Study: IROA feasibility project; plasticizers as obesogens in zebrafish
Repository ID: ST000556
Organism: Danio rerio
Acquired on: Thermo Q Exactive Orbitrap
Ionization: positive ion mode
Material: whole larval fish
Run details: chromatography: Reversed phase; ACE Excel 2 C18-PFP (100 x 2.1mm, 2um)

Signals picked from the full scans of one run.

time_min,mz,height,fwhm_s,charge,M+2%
14.47,316.321,5.6e4,4,1,-
14.48,221.153,6.2e4,3,-,-
14.49,81.521,9.8e4,1,-,-
14.49,614.483,6.6e4,6,1,-
14.49,84.058,3.9e4,5,-,-
14.50,81.521,1.0e5,1,-,-
14.51,227.128,4.2e4,5,-,-
14.52,370.295,1.4e5,4,-,-
14.52,512.414,4.2e4,3,1,-
14.52,375.251,7.8e4,4,1,-
14.53,262.143,2.8e5,3,1,-
14.53,203.107,1.9e5,3,1,-
14.53,161.096,5.8e4,3,-,-
14.53,273.184,7.1e4,3,1,-
14.55,319.283,3.7e4,3,-,-
14.56,570.456,1.1e5,5,1,-
14.56,350.303,6.3e4,3,1,-
14.56,84.058,4.5e4,5,-,-
14.57,81.521,9.3e4,3,-,-
14.57,310.309,7.8e4,3,1,-
14.57,328.319,4.7e4,3,1,-
14.57,221.153,1.0e5,3,1,-
14.59,283.262,2.2e5,3,1,-
14.59,468.388,7.3e4,3,1,-
14.59,265.252,4.4e4,2,-,-
14.60,366.139,8.9e4,7,-,-
14.60,331.223,5.4e4,4,1,-
14.61,360.180,1.7e5,6,1,-
14.61,81.521,8.7e4,2,-,-
14.61,782.565,4.7e4,127,-,-
14.61,297.241,9.3e4,3,1,-
14.62,526.431,1.8e5,7,-,-
14.63,443.238,9.2e4,7,1,-
14.63,527.434,6.4e4,4,1,-
14.64,295.188,5.5e4,3,-,-
14.64,273.206,9.6e4,3,1,-
14.65,403.247,1.2e5,7,-,-
14.65,81.520,7.7e4,2,-,-
14.67,424.364,1.1e5,3,1,-
14.69,299.257,8.5e4,8,-,-
14.70,465.378,4.4e4,5,1,-
14.71,482.405,2.8e5,7,1,5
14.71,487.357,5.1e4,6,1,-
14.71,85.076,6.5e4,1,-,-
14.71,212.053,3.8e4,3,-,-
14.72,91.054,9.3e4,3,-,-
14.72,324.217,6.4e4,3,-,-
14.72,190.050,6.6e4,3,-,-
14.72,283.262,4.9e4,4,-,-
14.72,310.200,4.1e4,3,1,-
14.73,84.058,4.6e4,11,-,-
14.73,275.258,1.8e5,3,1,-
14.73,297.239,1.3e5,3,1,-
14.75,380.335,1.9e5,3,1,-
14.75,363.308,7.3e4,3,1,-
14.75,385.290,6.8e4,3,1,-
14.76,228.269,8.6e4,5,1,-
14.78,85.076,5.2e4,1,-,-
14.78,84.058,4.4e4,3,-,-
14.79,443.334,1.3e5,6,1,7
14.79,421.352,7.3e4,6,1,-
14.79,213.185,4.7e4,3,-,-
14.80,228.232,1.8e5,3,1,-
14.82,371.100,3.0e5,3,1,20
14.82,190.071,2.7e5,3,-,-
14.82,167.055,2.5e5,3,-,-
14.82,297.081,2.3e5,3,1,16
14.82,149.044,1.9e5,3,-,-
14.82,81.521,6.6e4,7,-,-
14.82,494.173,6.5e4,3,1,32
14.82,224.062,5.4e4,3,-,-
14.82,303.252,6.2e4,3,1,-
14.82,508.188,4.2e4,3,1,29
14.83,336.309,2.6e5,3,1,-
14.83,319.283,1.4e5,3,1,-
14.83,341.265,1.3e5,3,1,-
14.84,88.076,1.2e5,8,-,-
14.84,227.200,5.3e4,5,-,-
14.85,84.058,4.0e4,2,-,-
14.86,377.324,2.0e5,6,1,-
14.86,299.257,5.5e4,3,1,-
14.86,850.252,5.0e4,25,-,-
14.86,210.221,4.1e4,3,-,-
14.87,399.308,1.7e5,7,1,4
14.89,85.076,6.5e4,1,-,-
14.89,851.251,4.5e4,25,1,-
14.90,238.198,8.6e4,5,-,-
14.90,329.210,3.9e4,3,-,-
14.92,88.076,1.3e5,11,-,-
14.92,81.521,5.3e4,1,-,-
14.93,80.948,7.0e4,94,-,-
14.94,275.258,2.0e5,3,1,-
14.94,297.239,1.7e5,3,1,-
14.94,292.284,1.1e5,3,1,-
14.95,84.058,4.7e4,9,-,-
14.95,151.097,5.8e4,9,-,-
14.96,333.299,2.3e5,7,1,-
14.96,355.280,2.0e5,7,1,-
14.96,299.258,1.3e5,3,1,-
14.96,141.091,3.8e4,4,-,-
14.97,357.802,3.7e4,72,2,-
14.97,81.521,5.4e4,3,-,-
14.98,339.289,6.0e4,3,1,-
15.00,261.185,7.3e4,3,1,-
15.04,199.169,2.6e5,3,1,-
15.04,111.117,1.5e5,3,1,-
15.04,304.248,4.1e4,3,1,-
15.05,403.231,1.4e5,2,1,-
15.05,425.215,4.5e4,3,1,-
15.05,309.203,4.0e4,3,-,-
15.06,357.301,6.8e4,80,-,-
15.07,289.273,1.2e5,8,-,-
15.08,306.299,1.0e5,6,1,-
15.08,301.215,5.7e4,3,1,-
15.08,81.521,5.3e4,5,-,-
15.08,311.255,1.2e5,7,-,-
15.08,84.058,4.4e4,9,-,-
15.08,283.262,3.6e4,5,-,-
15.09,299.258,9.3e4,3,1,-
15.09,107.070,4.1e4,8,-,-
15.10,88.076,1.3e5,8,-,-
15.10,255.231,4.7e4,17,1,-
15.12,149.023,1.7e5,3,1,-
15.13,349.201,2.1e5,2,1,-
15.13,371.182,1.7e5,2,1,-
15.13,366.226,1.2e5,2,1,-
15.13,219.065,4.1e4,3,-,-
15.15,81.520,4.2e4,3,-,-
15.15,756.549,4.0e4,87,-,-
15.16,285.278,3.6e4,4,-,-
15.18,253.288,5.3e4,13,-,-
15.18,312.325,3.8e4,13,-,-
15.18,300.290,1.8e5,3,1,-
15.19,85.076,7.1e4,2,-,-
15.19,81.520,4.3e4,2,-,-
15.21,125.096,2.8e5,3,1,-
15.21,443.238,1.4e5,3,1,-
15.21,438.283,9.3e4,2,1,-
15.21,143.106,6.7e4,3,-,-
15.21,403.247,5.6e4,2,1,-
15.22,81.521,3.9e4,4,-,-
15.23,90.526,1.2e5,6,-,-
15.23,221.153,1.2e5,3,1,-
15.23,280.263,4.8e4,3,1,-
15.25,438.379,3.9e4,4,1,-
15.26,429.261,1.9e5,3,1,-
15.26,424.306,5.4e4,2,1,-
15.26,95.060,6.3e4,85,-,-
15.31,81.521,5.1e4,3,-,-
15.32,95.060,6.2e4,9,-,-
15.33,85.076,8.2e4,1,-,-
15.33,81.520,4.0e4,2,-,-
15.33,88.076,1.2e5,9,-,-
15.33,90.526,1.1e5,21,-,-
15.35,394.354,5.4e4,5,1,-
15.35,85.076,7.4e4,1,-,-
15.35,356.353,4.6e4,3,-,-
15.39,88.076,1.2e5,6,-,-
15.42,81.520,4.0e4,8,-,-
15.42,119.086,2.2e5,2,1,-
15.42,338.342,5.3e4,9,-,-
15.44,221.153,1.7e5,3,-,-
15.44,217.159,4.0e4,3,-,-
15.46,350.326,6.3e4,4,1,-
15.46,228.232,5.1e4,4,1,-
15.49,149.023,1.4e5,5,1,-
15.49,279.158,1.3e5,4,1,-
15.49,429.261,6.0e4,3,1,-
15.49,167.034,3.9e4,3,-,-
15.50,251.046,8.9e4,3,1,-
15.51,407.278,6.9e4,4,1,-
15.53,88.076,1.2e5,8,1,-
15.53,85.076,8.4e4,1,-,-
15.55,459.244,4.2e4,50,-,-
15.55,684.205,3.9e4,39,-,-
15.58,135.080,7.7e4,3,-,-
15.58,289.273,3.7e4,3,-,-
15.58,119.086,3.6e4,3,-,-
15.59,286.309,5.2e4,5,1,-
15.61,371.314,4.9e4,8,-,-
15.62,311.294,1.1e5,3,1,-
15.62,88.076,1.2e5,6,-,-
15.63,94.040,4.1e4,21,-,-
15.65,85.076,1.2e5,1,-,-
15.67,297.081,4.2e4,3,1,-
15.67,519.140,1.4e5,3,1,32
15.67,537.148,8.7e4,3,1,36
15.67,167.055,4.6e4,3,-,-
15.68,559.132,2.4e5,3,1,33
15.68,223.063,1.6e5,3,-,-
15.68,190.071,5.8e4,3,-,-
15.68,568.188,3.7e4,3,-,-
15.68,353.171,3.6e4,3,1,-
15.68,331.190,1.2e5,3,1,-
15.68,149.044,3.6e4,3,-,-
15.70,85.076,1.1e5,1,-,-
15.71,111.522,3.6e4,5,-,-
15.71,925.269,4.9e4,18,-,-
15.71,924.269,4.9e4,26,-,-
15.72,434.466,4.6e4,13,1,-
15.73,71.085,7.1e4,1,-,-
15.73,83.080,4.5e4,8,-,-
15.73,926.271,4.5e4,17,-,-
15.74,84.058,6.3e4,9,-,-
15.74,90.507,3.9e4,2,-,-
15.74,71.085,1.1e5,1,-,-
15.74,85.101,5.6e4,2,-,-
15.75,235.205,5.7e4,4,-,-
15.75,81.520,3.9e4,10,-,-
15.75,389.266,5.2e4,2,-,-
15.75,433.987,4.3e4,1,-,-
15.76,256.300,2.0e5,6,1,-
15.76,219.175,7.9e4,3,-,-
15.76,83.040,4.7e4,8,-,-
15.77,71.085,1.8e5,3,-,-
15.77,85.101,5.7e4,3,-,-
15.77,304.297,1.3e5,4,-,-
15.77,453.241,7.2e4,100,-,-
15.77,98.512,6.6e4,2,-,-
15.78,99.531,1.0e5,5,-,-
15.78,828.547,6.3e4,42,-,-
15.79,437.231,1.6e5,111,-,-
15.79,90.526,1.4e5,10,-,-
15.79,98.071,3.6e4,6,-,-
15.79,211.206,3.6e4,4,-,-
15.79,241.891,6.5e4,3,-,-
15.79,242.684,4.2e4,3,-,-
15.80,84.057,6.2e4,2,-,-
15.80,411.211,4.7e4,52,-,-
15.80,325.309,4.4e4,26,-,-
15.80,111.522,4.1e4,3,-,-
15.80,356.351,6.5e4,6,-,-
15.80,85.101,5.4e4,2,-,-
15.80,243.182,4.6e4,2,-,-
15.81,389.267,4.9e4,2,-,-
15.81,83.081,4.5e4,2,-,-
15.81,756.547,3.7e4,3,1,-
15.82,422.290,1.3e5,3,-,-
15.82,427.243,1.1e5,3,1,-
15.82,71.060,5.3e4,91,-,-
15.82,81.520,4.0e4,2,-,-
15.82,127.111,2.4e5,3,1,-
15.82,90.976,1.3e5,183,-,-
15.82,405.262,1.2e5,3,1,-
15.82,122.071,9.1e4,2,-,-
15.82,95.060,7.7e4,25,-,-
15.82,646.538,7.7e4,2,1,-
15.82,313.272,4.6e4,3,-,-
15.82,84.058,7.1e4,2,-,-
15.82,109.101,5.0e4,3,-,-
15.82,270.278,4.0e4,3,-,-
15.83,71.085,1.2e5,3,-,-
15.83,331.285,8.4e4,4,-,-
15.83,85.101,4.7e4,2,-,-
15.85,370.356,4.9e4,110,-,-
15.85,85.076,2.4e5,1,-,-
15.85,84.058,7.0e4,33,-,-
15.86,83.041,4.2e4,5,-,-
15.86,782.572,3.9e4,2,-,-
15.86,81.521,4.0e4,5,-,-
15.86,83.080,4.7e4,12,-,-
15.87,123.079,4.4e4,1,-,-
15.92,88.076,1.1e5,2,-,-
15.92,434.468,3.8e4,1,-,-
15.94,90.507,3.8e4,13,-,-
15.95,242.180,5.8e4,1,-,-
15.95,85.076,2.1e5,1,-,-
15.98,88.076,1.2e5,3,-,-
15.98,109.522,1.0e5,325,-,-
15.99,90.526,8.4e4,4,-,-
16.00,85.076,1.4e5,1,-,-
16.02,88.076,1.2e5,18,-,-
16.02,99.531,1.2e5,57,-,-
16.02,782.567,4.0e4,21,-,-
16.03,126.078,4.0e4,9,-,-
16.04,337.235,2.9e5,4,1,-
16.04,332.278,2.5e5,3,1,4
16.04,259.190,4.6e4,4,1,-
16.06,85.076,7.6e4,1,-,-
16.07,434.466,4.5e4,3,1,-
16.07,85.076,1.2e5,1,-,-
16.08,313.272,1.6e5,4,1,-
16.09,256.263,2.0e5,3,1,-
16.09,255.231,8.5e4,4,1,-
16.10,389.268,8.7e4,3,1,-
16.11,332.278,8.2e4,6,-,-
16.14,127.112,2.5e5,3,1,-
16.15,422.291,6.2e4,3,1,-
16.15,427.242,4.3e4,3,1,-
16.15,393.200,6.0e4,97,1,-
16.16,90.526,8.6e4,23,-,-
16.17,282.279,1.2e5,4,1,-
16.19,85.076,9.4e4,2,-,-
16.21,433.993,4.3e4,4,-,-
16.23,126.077,3.9e4,14,-,-
16.26,702.216,3.6e4,6,-,-
16.32,85.076,1.1e5,1,-,-
16.33,782.565,4.1e4,7,-,-
16.34,452.241,2.3e5,111,-,-
16.37,462.360,2.6e5,24,-,-
16.37,446.338,5.3e4,21,-,-
16.38,85.076,1.1e5,1,-,-
16.40,85.076,8.8e4,2,-,-
16.41,463.362,7.2e4,21,-,-
16.42,445.334,1.9e5,22,-,-
16.42,369.350,1.4e5,120,-,-
16.42,80.948,8.7e4,77,-,-
16.42,405.261,3.7e4,5,-,-
16.48,179.070,5.6e4,3,-,-
16.50,88.076,1.3e5,13,-,-
16.53,88.076,1.3e5,6,1,-
16.56,98.071,3.9e4,42,-,-
16.62,71.086,8.6e4,6,-,-
16.62,190.050,4.9e4,6,-,-
16.63,436.340,9.5e4,6,-,-
16.63,449.337,4.9e4,6,1,-
16.63,803.543,4.7e4,4,1,29
16.63,167.033,1.1e5,6,1,-
16.63,90.526,8.4e4,21,-,-
16.63,429.240,7.4e4,6,1,-
16.63,113.132,5.2e4,6,-,-
16.63,85.076,1.2e5,1,-,-
16.64,279.158,2.4e5,6,1,-
16.64,422.327,8.8e4,7,1,-
16.65,150.026,9.2e4,6,-,-
16.69,223.063,1.5e5,3,-,-
16.70,633.151,2.5e5,3,1,42
16.70,371.100,1.9e5,3,1,20
16.70,642.210,3.6e4,3,-,-
16.71,445.120,9.9e4,4,1,27
16.71,402.357,4.6e4,5,1,-
16.78,98.512,6.4e4,73,-,-
16.80,167.100,8.0e4,124,-,-
16.81,782.566,5.3e4,36,-,-
16.81,81.520,4.8e4,9,-,-
16.82,228.195,4.5e4,4,-,-
16.83,104.107,1.0e5,28,1,-
16.83,218.919,4.0e4,27,-,-
16.83,226.179,3.8e4,3,-,-
16.83,102.535,4.1e4,14,-,-
16.84,248.170,1.4e5,84,-,-
16.86,721.573,5.0e4,21,-,-
16.87,330.204,9.2e4,41,-,-
16.87,107.967,9.8e4,79,-,-
16.87,141.102,5.2e4,37,-,-
16.88,146.980,2.1e5,30,1,-
16.88,807.573,7.4e4,8,-,-
16.88,216.922,1.3e5,25,-,-
16.88,699.593,6.3e4,29,-,-
16.89,111.066,1.8e5,20,-,-
16.89,82.945,5.0e4,35,-,-
16.89,100.112,3.8e4,24,-,-
16.89,226.951,1.3e5,29,-,-
16.90,230.140,8.1e4,50,-,-
16.90,81.520,4.4e4,2,-,-
16.91,114.091,5.2e4,74,-,-
16.91,88.076,1.9e5,24,-,-
16.91,225.135,5.2e4,55,-,-
16.91,167.012,4.6e4,22,-,-
16.91,123.092,1.7e5,23,-,-
16.91,94.065,1.1e5,21,1,-
16.91,81.045,1.0e5,20,-,-
16.91,160.087,4.0e4,20,-,-
16.91,137.107,4.0e4,17,-,-
16.92,130.061,4.7e4,68,-,-
16.92,198.861,4.0e4,24,-,-
16.92,165.113,2.7e5,62,-,-
16.93,72.081,6.8e4,19,-,-
16.94,108.081,1.1e5,20,-,-
16.94,122.096,4.8e4,18,-,-
16.94,74.096,7.2e4,135,-,-
16.94,177.113,6.6e4,71,-,-
16.94,196.864,4.4e4,26,-,-
16.95,90.977,2.1e5,56,-,-
16.95,122.547,1.0e5,19,-,-
16.95,194.118,6.6e4,25,-,-
16.95,139.097,4.7e4,18,-,-
16.95,162.102,3.7e4,18,-,-
16.97,84.081,4.7e4,74,-,-
16.97,133.076,7.1e4,20,-,-
16.97,353.218,6.0e4,22,-,-
16.98,80.948,1.4e5,30,-,-
16.98,289.177,4.8e4,24,-,-
16.98,206.140,6.1e4,22,-,-
16.98,206.894,4.4e4,25,-,-
17.00,147.091,3.7e4,15,-,-
17.00,158.964,5.0e4,30,-,-
17.01,112.087,3.1e5,1,-,-
17.01,128.081,2.5e5,1,-,-
17.01,151.098,1.4e5,3,-,-
17.01,115.086,1.1e5,14,-,-
17.01,101.035,9.3e4,2,-,-
17.01,86.060,8.3e4,2,-,-
17.01,142.098,7.8e4,10,-,-
17.01,119.081,4.4e4,2,-,-
17.02,117.066,2.5e5,2,-,-
17.02,162.090,1.3e5,2,-,-
17.02,127.086,7.8e4,2,-,-
17.02,123.067,6.9e4,1,-,-
17.02,76.039,6.2e4,2,-,-
